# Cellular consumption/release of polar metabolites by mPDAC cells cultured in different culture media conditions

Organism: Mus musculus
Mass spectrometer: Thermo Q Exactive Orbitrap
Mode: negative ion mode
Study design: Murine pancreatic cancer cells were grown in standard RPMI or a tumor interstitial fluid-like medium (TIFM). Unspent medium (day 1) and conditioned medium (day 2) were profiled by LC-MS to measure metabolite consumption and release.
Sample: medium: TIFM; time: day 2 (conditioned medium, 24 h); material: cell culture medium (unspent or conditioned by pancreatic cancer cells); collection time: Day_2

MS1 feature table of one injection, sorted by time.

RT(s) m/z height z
919 352.861 4.0e4 -
919 334.966 2.2e4 -
921 368.874 5.7e4 -
921 99.926 2.7e4 -
922 194.900 5.4e4 -
922 553.713 2.6e4 -
923 273.885 2.6e5 -
923 194.898 4.9e4 -
923 159.479 3.6e4 -
923 138.021 2.4e4 -
924 290.896 1.4e5 -
925 270.891 6.8e4 -
925 197.912 2.3e4 -
927 274.883 1.1e5 -
927 194.915 3.8e4 -
927 398.876 3.4e4 -
928 172.966 3.2e4 -
928 94.972 2.4e4 -
929 159.484 2.8e4 -
930 104.004 3.4e4 -
930 159.423 2.0e4 -
932 112.938 9.4e4 -
932 115.005 3.6e4 -
932 172.952 3.6e4 -
933 423.974 3.0e4 -
933 115.922 2.2e4 -
934 637.913 3.2e4 -
936 94.994 1.7e5 -
938 159.483 3.8e4 -
939 172.952 4.0e4 -
941 115.004 3.5e4 -
942 76.971 2.7e5 -
942 77.015 4.1e4 -
945 423.934 4.1e4 -
945 172.952 4.0e4 -
945 498.832 2.1e4 -
947 865.173 2.4e4 -
949 104.004 3.5e4 -
949 172.967 3.5e4 -
951 94.994 1.9e5 -
951 118.943 3.0e4 -
952 238.894 2.0e5 -
952 260.876 3.3e4 -
955 318.861 4.7e4 -
955 159.487 3.7e4 -
957 372.974 2.3e4 -
958 94.994 2.0e5 -
958 77.015 4.4e4 -
958 172.952 4.2e4 -
958 194.898 2.4e4 -
958 485.138 2.3e4 -
959 115.004 3.7e4 -
959 334.967 2.2e4 -
962 364.892 2.1e4 -
963 172.967 3.5e4 -
963 553.727 2.0e4 -
966 94.973 5.1e4 -
966 423.935 3.1e4 -
966 172.939 2.1e4 -
968 865.186 2.1e4 -
970 172.952 4.0e4 -
975 94.994 2.2e5 -
979 334.967 2.1e4 -
980 172.952 4.4e4 -
981 463.856 2.0e4 -
985 553.708 2.1e4 -
